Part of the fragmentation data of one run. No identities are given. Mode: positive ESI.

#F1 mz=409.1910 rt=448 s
strong (>30%): 261.1310 361.1463 377.1774 391.1915
medium (5-30%): 58.0626 111.0409 112.0466 127.0380 139.0711 140.0450 141.0515 142.0583 155.0702 156.0762 157.0447 169.0832 170.0916 184.1074 186.0836 199.0541 199.0917 200.0982 215.0861 243.0807 273.1325 277.1063 317.1172 319.1348 325.8673 344.8883 345.1494 345.3850 347.1786 359.1559 391.1596 391.2496

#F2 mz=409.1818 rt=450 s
strong (>30%): 98.0350 156.0723 171.0627 233.0678 345.1487 361.1488 365.1437 377.1768
medium (5-30%): 67.0147 96.0493 111.0440 140.0755 142.0570 170.0596 186.0812 199.0520 199.0917 213.1051 214.1171 215.0899 231.0788 243.0839 245.0968 259.0853 273.1322 277.0947 278.8992 289.1200 303.1107 317.1196 321.1159 341.1680 391.1942 391.7794
weak (<5%): 127.0309 248.8370

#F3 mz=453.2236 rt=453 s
strong (>30%): 453.2271
medium (5-30%): 321.1189 375.1578 389.1752 391.1906 421.2025 435.2166
weak (<5%): 88.0360 199.0732 200.0782 213.0885 215.0553 235.8715 263.1250 271.1162 277.0886 287.1028 330.9566 335.1054 340.9691 341.0088 345.1933 350.6941 352.8357 353.8036 356.8781 372.8230 377.1709 388.9349 393.2025 407.1527 410.2443 417.1605 435.1676 437.2170 444.2123

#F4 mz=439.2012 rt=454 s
strong (>30%): 421.1850
medium (5-30%): 221.0082 230.0981 265.1583 281.0963 281.2623 289.1220 334.9468 348.3145 357.2255 361.1435 377.1756 393.1966 402.7725 407.1820
weak (<5%): 100.9912 231.0728 243.0997 249.9620 255.0482 275.1060 281.0407 327.8320 347.1427 347.1731 375.1801 388.8340 389.1754 391.1673 394.2380 421.7706

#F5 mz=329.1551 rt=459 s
strong (>30%): 83.0099 84.9574 95.0460 122.0309 123.0431 167.1149 183.0608 197.0763 211.1469 255.1193 292.9153 329.1535
medium (5-30%): 80.0207 82.0001 82.9467 87.0429 113.0591 121.0590 136.0450 137.0589 138.0656 195.0990 197.1931 210.8559 224.8963 231.0863 265.8430 265.8766 268.1879 272.8905 279.9290 280.9358 296.9192 299.1093 303.1509
weak (<5%): 197.2468

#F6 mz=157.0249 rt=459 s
strong (>30%): 56.9629 58.0642 76.9970 82.0237 92.9003 92.9762 95.0048 97.0632 111.0779 112.9877 124.9271 124.9760 138.9180 139.0153 139.0977 142.9356
medium (5-30%): 58.9416 59.0458 74.9310 82.9248 88.9513 91.9758 92.9500 95.0232 98.0586 106.9443 113.1404 133.9050 138.9665
weak (<5%): 56.9968 95.0370 113.0269 121.0551

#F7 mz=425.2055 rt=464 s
strong (>30%): 377.1758 393.1981 407.1877
medium (5-30%): 98.0351 186.0834 303.1385 333.1493 349.1854 353.3632 391.1903 392.1961
weak (<5%): 70.0652 95.0482 111.0395 128.0470 169.0828 179.1039 185.0746 194.0012 201.0734 212.9404 214.1138 249.0786 260.1241 261.1220 277.0884 294.8749 328.9367 329.1402 329.8427 332.8610 347.1640 348.3094 360.8316 361.1289 379.2076

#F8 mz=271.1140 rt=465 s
strong (>30%): 83.0087 106.0631 123.0400 216.9462 220.9218 252.9105 271.1106
medium (5-30%): 161.9377 163.8315 207.8497 208.9133 220.9565 224.9097 234.9380
weak (<5%): 123.0901 161.9556 208.2155

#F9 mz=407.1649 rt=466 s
strong (>30%): 277.0938 321.1202 375.1598
medium (5-30%): 83.0108 124.9894 196.9791 215.0556 233.0674 259.0815 278.0947 317.1055 334.8718 340.8671 370.9677 375.1235
weak (<5%): 142.0563 215.0860 231.0596 273.0872 276.2313 298.0884 298.8922 321.1799 333.9027 356.9195 361.1183 370.9043 389.1376 389.1721

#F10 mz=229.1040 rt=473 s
strong (>30%): 229.1025
medium (5-30%): 84.9606 107.0445 127.0658 136.9305 138.9594 150.9434 151.0255 151.9133 155.0674 155.8937 178.9296 178.9524 178.9697 180.9874 182.9005 183.0326 183.0641 184.8755 196.8558 200.9046
weak (<5%): 85.0009 151.9347 195.9614 214.1289 214.8860

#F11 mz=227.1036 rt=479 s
strong (>30%): 183.0766 205.0905 227.1036
medium (5-30%): 100.9903 145.0179 152.0599 161.0604 174.0746 176.9488 189.0396 208.9692 209.0108
weak (<5%): 71.0480 84.9576 89.0562 101.0077 120.9921 121.0991 127.0343 155.1153 173.0631 176.9255 205.1609

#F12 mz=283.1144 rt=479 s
strong (>30%): 56.9628 111.0393 127.0085 144.9373 204.9801 209.0804
medium (5-30%): 74.9291 85.0864 87.9776 88.0336 98.9810 175.0575 190.9098 200.9258 209.1694 218.9324 219.8580 222.9159 222.9855 232.9489 236.9522 238.1437 250.9796 265.8596
weak (<5%): 88.0197 111.0921

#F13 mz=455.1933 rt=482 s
strong (>30%): 233.0675 437.1767
medium (5-30%): 56.9641 80.9466 145.0182 183.0609 189.0415 265.9615 277.0945 289.1253 321.1250 361.1418 365.1454 409.1727 423.2094
weak (<5%): 97.0989 100.9870 127.0130 127.0718 151.0327 201.1019 219.0209 261.1149 276.0956 281.0932 289.0992 301.1193 317.1193 319.1364 331.1206 338.8556 347.1201 365.1730 387.2040 407.1861

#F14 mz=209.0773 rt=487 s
strong (>30%): 84.9594 118.9234 134.8779 147.0193 177.0268 191.0654
medium (5-30%): 127.9393 130.9457 139.0882 147.0486 190.9386

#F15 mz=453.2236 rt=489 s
strong (>30%): 453.2278
medium (5-30%): 120.0801 377.1777 435.2202
weak (<5%): 50.9187 87.0446 121.0824 155.0625 156.0759 170.0890 187.0590 239.0943 245.1010 257.1375 268.0342 270.1668 271.1439 273.0944 283.0635 287.8514 289.1223 317.1149 319.2648 323.0766 367.1522 367.8636 377.2628 384.7582 398.7913 418.1168 421.1918 421.2137 435.1816 435.3033 449.5471

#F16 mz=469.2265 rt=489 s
strong (>30%): 421.2025 451.2135
medium (5-30%): 195.0585 243.0768 377.1732 393.2068 409.1985 423.2163 436.2186 437.2228
weak (<5%): 97.0291 111.0396 142.0576 147.0738 157.0480 243.1132 287.1362 289.0590 304.1470 316.1510 331.1675 349.1873 363.1648 366.1450 386.7555 393.1556 419.1829 421.7558 422.2056 438.2228

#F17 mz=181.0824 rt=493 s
strong (>30%): 84.9592 116.9739
medium (5-30%): 90.9474 93.0123 102.9962 114.0115 116.9319 116.9844 121.0089 134.9422 139.0731 148.9987 150.9620
weak (<5%): 55.0127 122.9667 130.9063 130.9660 133.0042 136.0693 162.9350 163.0142 181.0847

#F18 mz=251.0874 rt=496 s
strong (>30%): 119.0843 123.0796 139.0299 140.9220 160.9185 193.0833 213.9426 214.9382 218.9326
medium (5-30%): 114.9876 155.0028 174.9653 175.0487 185.2395 190.9631 200.9644 201.0135 232.9171 232.9479 233.1161 251.0841
weak (<5%): 119.1168 139.0870 140.9852 214.9739

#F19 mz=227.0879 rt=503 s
strong (>30%): 82.0631 134.9401 159.9415 161.0601 194.9408 227.0863
medium (5-30%): 100.0925 124.0517 138.0260 162.0042 176.9108 176.9572 190.9396 195.1167
weak (<5%): 82.0971 100.1029

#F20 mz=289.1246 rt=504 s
strong (>30%): 217.1027 289.1245
medium (5-30%): 82.9796 99.0422 127.0753 225.7782 261.0898
weak (<5%): 115.0729 125.1037 176.0716 195.0623 199.0907 211.8873 219.7747 224.9049 238.9265 261.8968

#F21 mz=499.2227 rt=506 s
strong (>30%): 481.2026
medium (5-30%): 79.0532 141.0522 189.0432 199.0606 214.0776 229.1014 233.0686 244.1199 245.1024 246.0707 277.0933 303.1118 317.1544 321.1244 333.1533 345.1489 365.1465 386.2380 407.1771 435.2042 451.2064 453.1972 482.2078
weak (<5%): 145.0147 201.0683 215.0661 216.0769 241.1307 298.1736 309.1689 350.1483 363.1576 371.2631 453.2269 468.2397

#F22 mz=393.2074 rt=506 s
strong (>30%): 361.1819 393.2074
medium (5-30%): 165.0534 211.1531 232.0610 267.1665 289.1277 301.1258 313.6922 346.8546 371.1534
weak (<5%): 58.9601 82.9427 83.0452 167.0277 183.0598 201.0522 211.0384 230.0761 240.8894 283.9405 294.9457 313.7250 335.1052 338.8461 343.9227 357.8044 361.8181 362.0159 362.1832 371.1917 371.3868

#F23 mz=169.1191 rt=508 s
strong (>30%): 119.0083 136.9304
medium (5-30%): 60.9379 88.9950 90.8998 95.0057 103.0134 104.9948 106.9444 111.0399 118.9209 133.0220 137.0189 141.0002
weak (<5%): 84.9592 108.9656 121.0131 136.9754 138.9753

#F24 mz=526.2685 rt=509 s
strong (>30%): 526.2676
medium (5-30%): 480.2815 519.9797 524.4905
weak (<5%): 178.2027 375.0755 431.8090 478.8197 481.8196 494.2170 494.2825 494.7411 494.9202 520.0954 523.2782 524.4418

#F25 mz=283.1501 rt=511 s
strong (>30%): 283.1500
medium (5-30%): 117.0878 195.1352 205.0494 243.8815 246.9153
weak (<5%): 80.0203 81.0651 139.0740 157.1224 174.8736 177.0875 177.1207 188.9241 189.9893 191.0307 191.0683 195.0671 200.9144 208.0001 209.0814 209.1093 224.7946 224.8211 226.9050 229.9688 232.9109 247.1304 250.9043 265.1380 265.8701

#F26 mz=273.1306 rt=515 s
strong (>30%): 273.1309
medium (5-30%): 107.0849 121.0627 125.0957 139.1168 165.8705 184.8607 195.9017 211.9386 231.1166
weak (<5%): 83.0837 84.9621 139.1304 191.0346 227.2087 237.0629 241.1051 254.9321

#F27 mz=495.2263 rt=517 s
strong (>30%): 233.0693 259.0853 409.1753 463.2129
medium (5-30%): 95.0469 112.0495 277.0938 283.1106 295.1202 299.0870 303.1089 315.1372 317.1189 321.1237 331.1281 339.8413 359.1666 365.1462 375.1570 383.2684 401.7957 405.1576 416.0292 419.1873 435.2254 435.7209 444.7753 477.1419
weak (<5%): 213.0602 245.0955 309.0096 389.1815 413.8354 430.9624 435.1727 449.1913

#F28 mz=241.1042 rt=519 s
strong (>30%): 127.0052 145.0158 167.0896 181.8896 195.0848 241.1034
medium (5-30%): 88.9780 128.0785 139.1026 154.9591 161.0586 165.0724 204.9075
weak (<5%): 127.0275 181.9607

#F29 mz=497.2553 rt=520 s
strong (>30%): 479.2438 497.2561
medium (5-30%): 142.0589 156.0751 170.0869 184.1032 185.0787 199.0957 200.0996 213.1055 214.1198 227.1223 230.1142 243.1206 271.1558 273.1261 274.1455 287.1509 375.1975 391.1945 433.1568 435.2195
weak (<5%): 96.0503 141.0843 155.0639 171.0651 179.1068 183.0885 244.1270 257.1324 262.0960 272.1539 295.1136 318.1577 331.1714 389.2089

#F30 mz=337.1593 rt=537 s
strong (>30%): 249.1432 337.1598
medium (5-30%): 58.0647 58.9581 71.0481 90.9736 117.1543 135.0053 153.0532 193.0810 198.9249 226.8264 234.8947 235.1272 241.8853 272.8825 275.1668 300.8893 301.1437 304.9922 319.1538
weak (<5%): 115.0707 147.0010 179.0683 210.9126 217.1206 230.9601 231.1354 232.8729 251.1254 268.8666 273.0457 277.0984 280.1465 290.8689 291.1148

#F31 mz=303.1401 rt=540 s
strong (>30%): 111.0429 123.0406 132.0091 168.0726 214.1044 230.0788 272.2438 303.1386
medium (5-30%): 54.0077 62.9812 66.0074 67.0155 80.0234 81.0319 91.0515 95.0473 124.0480 138.0646 140.0458 154.0586 169.0841 183.0974 216.0880 224.9066 227.0899 231.9129 234.9467 238.8942 241.1021 243.1200 250.9197 252.9098 252.9368 266.9089 271.0421 271.1425

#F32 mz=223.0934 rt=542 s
strong (>30%): 73.0281 99.0458 142.9807 144.9896 172.9309 172.9740 176.9072 176.9400 180.9085 181.1671 190.9418 202.9892 205.0617 205.1262 223.0948
medium (5-30%): 163.1074 180.9562

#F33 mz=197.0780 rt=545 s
strong (>30%): 84.9660 116.9836 152.0920 178.8929 178.9747 179.0516
medium (5-30%): 144.9910
weak (<5%): 179.1224

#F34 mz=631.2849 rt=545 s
strong (>30%): 631.2824
medium (5-30%): 585.2744 627.6729 627.7327 629.4276
weak (<5%): 145.0203 496.1983 532.2919 535.3071 553.5874 585.2337 586.2822 586.3807 593.0021 618.3564 618.4382 623.6865 625.5191 625.8040 627.4480 627.5568 628.1452 628.2524 628.3674 628.5367 628.6354 628.7306 629.0082 629.6573

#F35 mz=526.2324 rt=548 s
strong (>30%): 526.2336
medium (5-30%): 95.0485 97.0630 107.0885 175.0934 177.1291 361.1529 456.2814 498.2311 509.1914
weak (<5%): 77.0395 79.0518 121.1026 126.0225 149.0986 169.0815 176.1089 257.1387 263.1634 271.1628 278.1701 315.1754 316.1396 329.1651 354.1706 362.1417 377.1755 419.2492 427.2563 464.1799 465.2285 479.2067 493.2131 494.2558 506.1114 508.2319

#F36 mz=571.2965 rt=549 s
strong (>30%): 553.2809 571.3024
medium (5-30%): 497.2227
weak (<5%): 75.0444 133.0729 156.0761 193.1221 229.1059 271.1488 272.1541 507.2775 523.2634 533.9918 554.2875

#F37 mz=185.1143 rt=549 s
strong (>30%): 55.0556 84.9611 93.0721 97.1016 120.9555 121.0029 122.9675 132.0223 136.9826 185.1123
medium (5-30%): 55.0724 80.9652 85.0586 105.0084 133.0177 134.9618 141.0219 152.9745 180.0470 180.9035
weak (<5%): 93.0989

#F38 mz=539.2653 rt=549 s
strong (>30%): 539.2675
medium (5-30%): 507.2382
weak (<5%): 81.0684 95.0519 99.0427 108.0532 149.0949 177.0923 182.1519 186.0876 195.1009 200.0636 207.1144 228.1473 229.1255 295.2383 311.1432 315.1376 317.1754 323.2048 333.1479 336.2267 365.1541 380.6907 381.7424 387.2251 419.1406 428.8509 445.2690 449.2156 453.1925 463.2159 476.7568 491.1016 509.2133 521.2759

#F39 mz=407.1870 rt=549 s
strong (>30%): 377.1766 405.1708 407.1904
medium (5-30%): 114.0607 118.0878 184.0676 315.9212 375.1952
weak (<5%): 233.0705 248.9186 311.8262 331.1718 332.1689 343.1763 347.0992 349.1526 378.1852 389.0853

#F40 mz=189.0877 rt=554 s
strong (>30%): 83.0862 84.9594 102.0204 138.9709 152.9797 156.9575 171.0652
medium (5-30%): 68.9834 131.0809 171.0241 180.9970
weak (<5%): 143.9384

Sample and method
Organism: Mus musculus
MS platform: 6545 Q-TOF LC/MS
Sample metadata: health: ARDS model; material: bronchoalveolar lavage fluid; extract: chloroform-methanol-water (1:3:1); treatment: LPS ARDS plus IL10 engineered EVs; latitude and longitude as deposited: 40.00 N, 83.02 W
Data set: Metadata upload MSV000089900 -GNPS - Untargeted metabolomics of mice BALF (treatment of ARDS with engineered EVs) (POSITIVE mode)
